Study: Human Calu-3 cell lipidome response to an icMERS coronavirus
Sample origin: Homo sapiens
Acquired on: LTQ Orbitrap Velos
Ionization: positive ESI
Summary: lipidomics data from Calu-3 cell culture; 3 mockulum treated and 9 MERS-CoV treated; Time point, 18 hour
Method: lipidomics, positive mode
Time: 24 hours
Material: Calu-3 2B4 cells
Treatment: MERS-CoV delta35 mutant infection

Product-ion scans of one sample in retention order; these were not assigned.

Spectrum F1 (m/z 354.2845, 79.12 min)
103.0094 100
175.0580 54
294.2564 9
296.2027 4
336.2611 30
337.2350 31

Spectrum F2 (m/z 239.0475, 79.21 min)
116.9681 40
117.9714 17
138.0006 61
138.9846 5
156.0112 6
162.0007 32
179.0272 98
180.0113 7
180.9952 44
182.1542 7
195.0364 45
196.0398 100
197.0403 36

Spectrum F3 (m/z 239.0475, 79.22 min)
178.9784 75
182.1409 4
194.9945 46
196.0177 100
197.0309 19
221.1808 19

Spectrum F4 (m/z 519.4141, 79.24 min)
255.1448 6
281.2666 6
283.2455 5
403.3318 7
457.4478 7
459.2258 47
460.3016 9
461.4330 34
473.4160 7
476.6841 8
477.4822 9
483.7045 10
501.4294 100
502.3983 20

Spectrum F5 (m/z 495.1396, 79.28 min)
259.0650 100
383.1409 14
439.2034 55

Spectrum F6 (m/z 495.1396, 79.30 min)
259.0508 97
383.2493 9
435.3682 16
437.2467 5
439.2374 100
439.8642 4
459.4462 6
476.4904 13
477.5167 22
478.4690 5

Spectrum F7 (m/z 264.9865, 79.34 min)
207.0033 6
221.9929 7
222.9770 100
223.9785 20
247.2423 7
264.9872 77

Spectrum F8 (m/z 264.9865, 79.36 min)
94.9506 7
139.1510 6
149.0306 11
165.1396 6
177.1967 10
181.0573 8
205.0691 11
207.1527 11
221.1545 6
222.1416 6
223.0611 6
229.2075 11
246.1353 24
247.1806 100

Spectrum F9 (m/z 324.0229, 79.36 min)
179.0271 8
222.9770 20
239.0004 5
264.0035 47
264.9874 100

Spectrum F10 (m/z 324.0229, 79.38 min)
178.9796 43
180.1402 12
235.2514 14
261.1623 18
263.1510 34
264.1071 57
265.0567 38
266.1913 25
282.1599 18
287.2773 12
288.3008 12
305.3160 100
306.2557 85
307.2121 48

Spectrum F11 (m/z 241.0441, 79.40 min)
180.1310 5
181.0395 100
181.9618 45
183.0689 7
195.1969 4
199.1369 7
205.2061 11
222.2339 8
223.2322 31

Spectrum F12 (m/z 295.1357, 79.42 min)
123.0890 7
178.8601 19
193.1159 7
197.1479 4
207.1483 4
221.0519 4
235.0560 25
237.1257 41
249.1842 8
253.1519 11
259.2947 18
276.2004 12
277.1982 100
278.2263 8

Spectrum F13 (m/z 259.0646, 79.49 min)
138.0938 12
156.9659 34
199.1790 20
203.2023 11
213.0516 13
214.1444 11
216.2062 16
217.1099 100
223.1563 11
231.2191 10
240.2942 24
241.1958 92
242.0335 10
250.1884 9

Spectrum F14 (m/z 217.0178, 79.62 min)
114.1093 6
115.1039 4
155.0626 26
157.0636 100
157.8795 11
160.0742 5
162.0024 6
173.1290 25
176.1417 8
189.0726 7
198.2268 9
199.1338 24

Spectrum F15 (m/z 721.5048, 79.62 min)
126.8971 5
156.0027 4
184.0734 100
185.0776 11
208.0757 4
301.3218 4
331.1378 4
356.6972 5
358.7160 4
393.3069 4
393.7281 4
451.7363 4
462.5476 5
654.3479 6

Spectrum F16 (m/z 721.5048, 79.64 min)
184.0565 40
397.4411 13
485.4159 12
589.7260 12
636.9197 18
638.8954 19
639.5632 12
661.4077 68
662.4864 18
663.4626 32
685.6274 24
702.7786 29
703.7497 100
704.7114 32

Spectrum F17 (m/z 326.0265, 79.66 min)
98.9841 18
141.9965 7
153.0706 5
163.0347 4
174.9917 4
183.0228 7
223.9952 25
224.9794 56
233.0364 10
249.9745 12
266.0066 17
266.9870 100
267.0114 22
267.9940 6

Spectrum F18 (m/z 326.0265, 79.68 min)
133.0504 11
137.0042 9
174.9378 11
183.0551 9
197.1330 16
245.1206 15
251.0335 34
266.9827 100
268.1175 9
269.1615 13
285.2944 19
308.2946 27
309.2637 56
310.2375 11

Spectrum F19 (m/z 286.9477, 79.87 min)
104.9727 100
184.0399 5
205.0917 15
209.1775 5
224.9467 6
226.2449 8
227.0874 11
228.9843 19
244.1203 7
245.2134 10
251.1581 9
268.2963 15
269.2945 44
270.2136 10

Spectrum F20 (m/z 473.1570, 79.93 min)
103.0754 14
104.9923 25
116.9680 7
195.0363 62
237.0830 36
296.9435 4
361.1569 33
399.2003 6
415.1406 5
417.2191 100

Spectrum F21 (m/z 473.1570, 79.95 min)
194.9766 11
237.0687 100
286.9301 6
391.3221 4
413.3139 12
415.2912 10
417.2894 74
429.3682 4
437.4064 5
454.4802 9
455.4164 27
456.4650 9

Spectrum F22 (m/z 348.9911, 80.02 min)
109.0931 12
187.0562 8
195.1409 11
233.2235 8
267.0617 15
289.1876 27
291.1855 19
304.3233 7
306.1985 12
307.1893 11
313.2688 11
331.3398 100
332.3384 14
340.1607 13

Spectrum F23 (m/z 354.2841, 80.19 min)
103.0333 100
175.0727 52
294.1578 5
295.1737 6
336.3071 20
337.3083 23

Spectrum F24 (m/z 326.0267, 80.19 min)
223.9787 4
224.9792 20
266.0062 43
266.9898 100

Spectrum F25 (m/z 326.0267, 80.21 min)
179.2272 9
181.0666 20
237.1982 12
238.2258 9
251.1729 12
263.2965 14
265.1941 38
266.0592 100
267.0953 38
268.1497 24
283.2257 13
284.2639 14
307.2990 100
309.1979 28

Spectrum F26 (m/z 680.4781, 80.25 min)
568.5403 15
593.5078 7
595.3063 12
598.2411 10
620.4392 20
621.4869 26
622.5208 25
623.2009 32
624.5245 27
634.4710 8
636.7108 7
661.9653 18
662.6066 100
663.5735 60

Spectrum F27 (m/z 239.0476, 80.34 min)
116.9681 37
117.9714 16
138.0007 41
162.0008 20
179.0272 67
180.0114 5
180.9952 29
182.1543 6
195.0364 45
196.0398 100
197.0406 31

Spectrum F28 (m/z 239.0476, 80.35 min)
178.0900 5
178.9962 89
195.0159 45
196.0236 100
197.0844 27
220.2393 4
221.1595 25

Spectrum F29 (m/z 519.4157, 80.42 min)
255.1254 10
371.3055 6
433.4189 6
434.2857 12
435.1068 11
437.2287 17
445.3372 16
459.2554 67
460.4042 9
461.2654 31
475.3861 9
483.3551 18
501.4784 100
502.4963 13

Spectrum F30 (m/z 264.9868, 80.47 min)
207.0033 5
221.9928 7
222.9770 100
223.9784 21
247.2423 7
264.9871 76

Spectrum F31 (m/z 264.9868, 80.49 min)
81.1132 7
95.0560 8
105.0322 6
109.0623 6
151.1165 8
163.1705 6
181.1123 7
205.1220 9
207.0180 12
222.1301 6
223.0623 6
246.1803 20
247.2148 100
248.1744 6

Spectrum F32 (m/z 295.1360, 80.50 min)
109.1012 20
116.9682 18
138.0007 46
162.0004 29
178.9736 44
179.0272 100
180.9166 25
193.0322 17
207.0996 25
235.0347 26
237.0579 31
237.1105 17
277.1378 24
277.2117 30

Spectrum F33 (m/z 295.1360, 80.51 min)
123.1616 6
179.1342 17
207.1567 6
221.2257 9
235.2094 30
236.1341 6
237.1906 39
238.1948 7
249.2932 12
253.1705 10
259.2341 13
276.2728 9
277.2437 100
278.1173 20

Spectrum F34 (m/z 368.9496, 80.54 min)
104.9922 100
106.0860 5
183.0228 4
283.9092 15
308.8916 5
326.9018 6
327.0777 9

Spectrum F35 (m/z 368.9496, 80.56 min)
196.9967 6
233.1442 6
243.2159 7
257.2958 6
267.2125 6
287.0083 100
295.2134 6
307.3154 8
308.3273 10
309.1671 37
311.1794 13
327.2362 11
350.3430 24
351.3000 39

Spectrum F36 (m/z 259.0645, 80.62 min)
156.9326 30
171.1127 13
176.9545 42
185.0753 16
198.0852 25
199.0773 33
201.0854 12
215.0207 15
217.0565 83
217.9390 13
223.1602 10
240.1874 35
241.1397 100
242.1479 21

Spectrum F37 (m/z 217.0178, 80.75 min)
59.0663 9
155.0654 20
155.9985 6
157.0625 100
158.1208 5
161.1627 11
173.1375 33
175.0796 12
175.9877 9
198.1773 11
199.0670 54
200.0324 5

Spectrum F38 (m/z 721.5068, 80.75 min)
91.8883 6
109.1010 6
131.9432 6
184.0736 100
185.0775 12
216.1168 6
350.8318 5
434.6585 5
503.5047 5
545.0632 6
546.3818 5
659.6459 6

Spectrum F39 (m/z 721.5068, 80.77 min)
184.0153 27
575.6157 13
580.4067 14
606.6586 18
636.1780 25
637.2578 14
639.2437 25
659.5974 15
661.4209 99
662.3668 14
663.4424 39
702.6252 34
703.6500 100
704.5004 44

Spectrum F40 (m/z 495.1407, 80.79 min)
259.0652 100
383.1411 15
439.2035 55

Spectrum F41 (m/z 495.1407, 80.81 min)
259.0016 100
383.2165 6
413.3962 6
434.8240 7
435.4603 9
437.2235 5
439.2374 100
476.4864 9
477.4018 22
478.4216 4

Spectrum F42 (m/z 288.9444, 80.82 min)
104.9922 100
106.0861 45
116.9090 6
172.9717 25
174.9146 25
227.2006 25

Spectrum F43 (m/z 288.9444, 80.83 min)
88.0500 16
104.9187 63
105.9841 100
148.9901 8
206.9337 5
227.1758 43
228.0993 17
229.0629 26
230.1353 6
230.9860 11
245.1035 4
246.9568 7
270.2297 24
271.2028 27

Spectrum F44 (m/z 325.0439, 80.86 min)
181.0752 14
193.0419 13
251.1685 8
263.3107 7
264.2733 7
265.0341 57
265.9872 20
267.1154 33
279.2882 9
283.0547 10
289.3311 16
306.2054 41
307.3053 100
308.2073 10

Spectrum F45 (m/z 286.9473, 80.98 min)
104.9377 100
123.0539 5
177.1340 5
204.9987 11
225.0943 4
227.1815 10
229.0617 18
241.2532 5
243.8750 11
245.1310 9
259.2533 6
268.2434 23
269.1966 38
270.2520 9

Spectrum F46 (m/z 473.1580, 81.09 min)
103.0754 11
104.9923 23
116.9683 8
195.0363 67
195.1011 5
209.0803 4
237.0834 41
267.1194 4
320.9645 7
325.1621 6
361.1575 35
399.2018 6
417.2194 100

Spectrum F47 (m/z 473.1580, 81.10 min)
195.0990 9
237.0615 100
287.0978 4
291.0406 4
413.2997 19
415.1967 6
417.3016 63
437.2819 7
454.4909 9
455.5400 23
456.4626 8

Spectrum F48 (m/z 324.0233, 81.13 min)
179.0273 6
222.9770 24
239.0005 6
264.0035 42
264.9873 100

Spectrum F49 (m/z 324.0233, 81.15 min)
178.9485 22
180.0006 8
235.1768 10
239.0188 11
263.1958 28
264.1715 56
265.1115 29
266.1394 11
277.2450 10
279.2536 13
282.1443 10
305.2529 85
306.3191 100
307.3214 21

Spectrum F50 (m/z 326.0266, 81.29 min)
98.9841 19
141.9964 5
153.0702 5
163.0346 5
183.0228 5
223.9949 20
224.9792 57
233.0365 10
249.9741 10
251.0465 4
266.0059 17
266.9874 100
267.0116 17
267.9943 7

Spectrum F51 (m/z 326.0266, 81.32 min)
137.0632 10
175.0564 12
182.9997 11
197.1183 12
245.1219 15
251.0470 44
253.1891 9
266.2652 22
267.0585 100
285.2023 16
308.2073 39
309.2916 58
310.2841 25
318.1602 11

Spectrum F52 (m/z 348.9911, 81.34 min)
123.0537 7
187.0383 9
195.1089 8
209.1058 7
233.2442 7
267.0682 15
288.9458 31
291.2107 20
303.3566 8
313.3726 11
321.3864 8
330.3415 21
331.2763 100
332.2072 15

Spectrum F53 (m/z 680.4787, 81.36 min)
595.3815 21
596.2338 8
603.2857 8
604.5549 9
608.6683 7
619.8379 11
620.6248 31
621.4289 9
622.4060 18
623.2238 18
624.5119 29
644.6833 14
662.5610 100
663.5759 30

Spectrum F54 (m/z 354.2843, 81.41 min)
103.0101 100
175.0581 46
336.2197 18
337.2386 20

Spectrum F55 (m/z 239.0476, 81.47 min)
116.9681 40
117.9713 17
138.0006 39
162.0007 20
179.0272 58
180.9952 24
182.1544 7
195.0364 46
196.0398 100
197.0408 33

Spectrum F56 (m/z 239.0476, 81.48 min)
178.9842 69
182.0962 5
194.9833 52
195.9998 100
196.9679 23
220.1251 4
221.1247 22
222.2018 5

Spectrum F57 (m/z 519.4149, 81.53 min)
283.2474 9
371.2620 6
431.4728 10
434.9818 7
437.2256 8
445.4039 14
459.3828 28
460.4691 7
461.3435 30
475.4259 11
477.4709 8
483.5160 18
501.4231 100
502.3657 16

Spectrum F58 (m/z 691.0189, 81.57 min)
259.0672 6
455.4377 11
545.7184 4
559.8297 5
605.5499 5
609.4030 6
630.7856 22
631.5605 13
633.0557 100
647.5236 4
654.8269 5
672.7196 21
673.6727 24

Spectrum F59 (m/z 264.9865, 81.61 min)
207.0033 5
221.9930 7
222.9770 100
223.9785 22
247.2424 7
264.9872 75

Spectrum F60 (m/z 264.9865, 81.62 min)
109.1027 6
110.9790 5
123.1256 6
135.0418 8
151.0768 5
163.1586 6
165.1500 9
191.0587 7
204.2036 5
205.0926 13
207.0296 11
219.1061 8
246.2663 17
247.1653 100

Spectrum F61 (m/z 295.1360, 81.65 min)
123.1463 6
179.0146 13
221.2390 9
223.1271 7
234.1814 6
235.1522 27
237.0673 30
239.1174 5
249.2529 9
253.1082 7
259.1626 12
276.2628 11
277.2179 100
278.2616 10

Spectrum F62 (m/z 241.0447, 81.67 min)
180.1975 4
181.0067 100
181.9398 50
183.0344 5
199.0597 8
205.0836 7
222.2436 7
223.1092 30

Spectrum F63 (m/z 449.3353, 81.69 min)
85.0616 13
141.1257 28
142.1520 26
289.0449 20
290.1575 26
291.2111 44
308.2478 14
309.2421 12
361.3205 11
375.3591 12
389.2803 47
391.3190 44
431.4487 100
432.4384 25

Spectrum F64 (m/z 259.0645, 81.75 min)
121.1591 10
156.9763 26
163.1373 17
177.0324 11
185.0728 9
198.1842 25
199.1735 26
200.0583 16
201.1463 13
215.2314 13
217.1010 100
240.3036 30
241.1539 93
242.1503 16

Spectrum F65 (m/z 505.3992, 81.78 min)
417.4089 18
420.1044 24
421.2416 15
423.1319 34
445.2490 100
446.3199 24
447.2901 48
448.4268 23
461.4520 26
469.3210 19
486.9453 71
488.3846 52
496.9253 35
497.5677 16

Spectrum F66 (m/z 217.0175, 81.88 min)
59.0549 10
114.0677 5
115.0324 6
133.0622 9
155.0733 18
155.8846 14
157.0666 100
157.9435 22
159.0411 4
173.0930 31
174.1261 5
175.0392 10
176.0277 6
199.1304 42

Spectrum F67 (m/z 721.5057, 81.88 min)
120.9366 5
140.1857 5
184.0735 100
253.2456 5
380.9691 6
413.7028 5
557.9741 5
570.1647 5
585.5521 5
593.1362 5
603.0120 5

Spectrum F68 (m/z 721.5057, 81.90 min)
184.0282 37
397.3435 15
469.3737 19
597.6104 26
639.5302 19
660.7469 14
661.6035 65
663.2513 31
664.3393 18
677.7321 12
685.7023 18
702.7253 39
703.7320 100
704.6920 28

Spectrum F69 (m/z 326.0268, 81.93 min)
223.9786 9
224.9793 34
266.0063 41
266.9899 100

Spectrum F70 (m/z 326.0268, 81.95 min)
97.1341 10
181.0948 10
237.1455 17
263.2998 13
265.0365 19
266.0224 98
267.1772 46
280.1367 10
284.0667 31
289.1627 21
290.1308 13
307.2376 100
308.1850 62
309.2296 37

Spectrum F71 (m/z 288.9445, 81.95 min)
104.9923 100
106.0862 40
116.9091 5
172.9719 23
174.9147 20
227.2010 22

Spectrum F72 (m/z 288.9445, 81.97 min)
104.9278 90
106.0347 100
202.9963 7
205.1371 9
207.0304 7
227.1677 47
228.1408 24
229.0763 21
230.9877 14
247.0803 18
252.2020 10
270.1486 13
271.2208 41
272.1037 10

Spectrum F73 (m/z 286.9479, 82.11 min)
104.9378 100
155.1125 6
177.1188 6
205.0590 8
226.1371 11
226.9649 9
228.9815 17
230.2299 5
241.1870 6
251.2689 5
259.2396 6
268.2581 17
269.1794 28
270.2383 11

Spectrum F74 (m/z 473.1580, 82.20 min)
103.0753 13
104.9923 26
116.9677 7
195.0362 73
237.0832 52
296.9416 6
361.1576 30
385.2116 6
417.2198 100

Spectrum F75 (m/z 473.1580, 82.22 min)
195.0716 9
236.9928 100
385.3029 5
391.1375 5
399.2464 4
413.2910 11
415.3712 10
417.2188 49
454.3293 9
455.3853 25
456.3533 7

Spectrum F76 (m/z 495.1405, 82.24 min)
259.0653 100
327.0785 12
383.1412 46
439.2038 73

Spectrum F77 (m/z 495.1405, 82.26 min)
259.0240 100
413.2683 8
435.3200 14
437.3352 6
439.2159 97
476.4240 13
477.4562 24

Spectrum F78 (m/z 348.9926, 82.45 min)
149.0304 9
186.9472 12
209.2177 9
235.1790 12
261.1749 14
267.0394 36
289.0947 40
291.1073 14
307.2728 9
330.3428 22
331.2504 100
332.2115 17
340.2257 17
340.8593 9

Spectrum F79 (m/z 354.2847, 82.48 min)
103.0219 100
175.0918 39
294.0051 5
295.1844 4
336.3185 18
337.2556 28

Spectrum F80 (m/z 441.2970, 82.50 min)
251.0914 10
259.0702 27
269.1656 13
311.2585 13
315.1790 35
353.0580 19
359.1073 19
367.2684 22
381.2005 63
382.2493 18
383.2710 38
405.3358 18
423.2819 100
424.4231 23

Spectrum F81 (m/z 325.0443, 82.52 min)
123.0378 6
181.0883 11
193.1441 9
237.1847 12
263.2324 6
264.1795 10
265.0853 52
266.0858 11
267.1441 22
289.2578 15
297.3661 6
306.2759 25
307.2676 100
308.2644 11

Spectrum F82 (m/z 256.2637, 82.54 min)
113.9637 16
125.1159 7
137.0901 6
182.1993 14
196.1020 22
198.2200 6
210.1429 11
211.0168 7
212.9672 7
214.1584 19
220.1960 13
221.2598 10
238.1189 100
239.1537 87

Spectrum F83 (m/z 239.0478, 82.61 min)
116.9681 40
117.9714 16
138.0006 31
162.0007 16
179.0272 53
180.9953 23
182.1543 6
195.0364 45
196.0398 100
197.0409 33

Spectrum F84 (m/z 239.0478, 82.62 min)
178.9669 57
181.1541 4
182.1818 4
194.9861 46
196.0081 100
196.9917 21
221.1198 17
222.1874 4

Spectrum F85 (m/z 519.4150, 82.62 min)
109.1008 100
123.1176 66
179.0265 95
202.7851 53
241.2786 51
253.1429 62
255.1211 72
295.7881 54
376.9024 49
434.7841 62
445.2791 69
459.2881 77

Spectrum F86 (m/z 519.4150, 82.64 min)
419.4738 6
431.4750 6
434.0031 10
435.2342 14
437.1466 13
445.3407 17
457.5018 7
459.4064 45
461.3399 39
475.5316 8
477.0039 14
483.5777 11
501.5386 100
502.5464 12

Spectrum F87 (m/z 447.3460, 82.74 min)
85.0394 32
99.0619 25
141.0522 92
148.9722 15
289.1147 100
307.1922 49
429.3366 8

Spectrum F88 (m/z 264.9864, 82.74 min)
221.9929 6
222.9770 100
223.9784 23
247.2425 7
264.9872 80

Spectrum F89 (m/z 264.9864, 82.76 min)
111.0802 7
149.0800 8
163.1808 9
165.1811 6
191.2390 5
205.0905 16
206.0965 5
207.0965 9
223.1421 6
229.2148 5
237.2955 4
246.2276 17
247.2616 100
248.0598 4

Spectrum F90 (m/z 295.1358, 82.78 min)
137.0917 8
167.0693 7
179.0532 14
221.1598 8
235.0735 35
237.1050 35
238.1183 7
239.1316 7
249.1374 8
253.1040 7
259.2261 14
276.3365 13
277.1847 100
278.1926 14

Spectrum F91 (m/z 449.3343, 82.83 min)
141.1240 23
142.0717 22
179.0724 11
289.2170 16
290.3407 28
291.2599 27
308.2478 18
309.2843 21
367.2203 14
389.3217 45
391.3191 32
405.3116 11
431.5093 100
432.4227 13
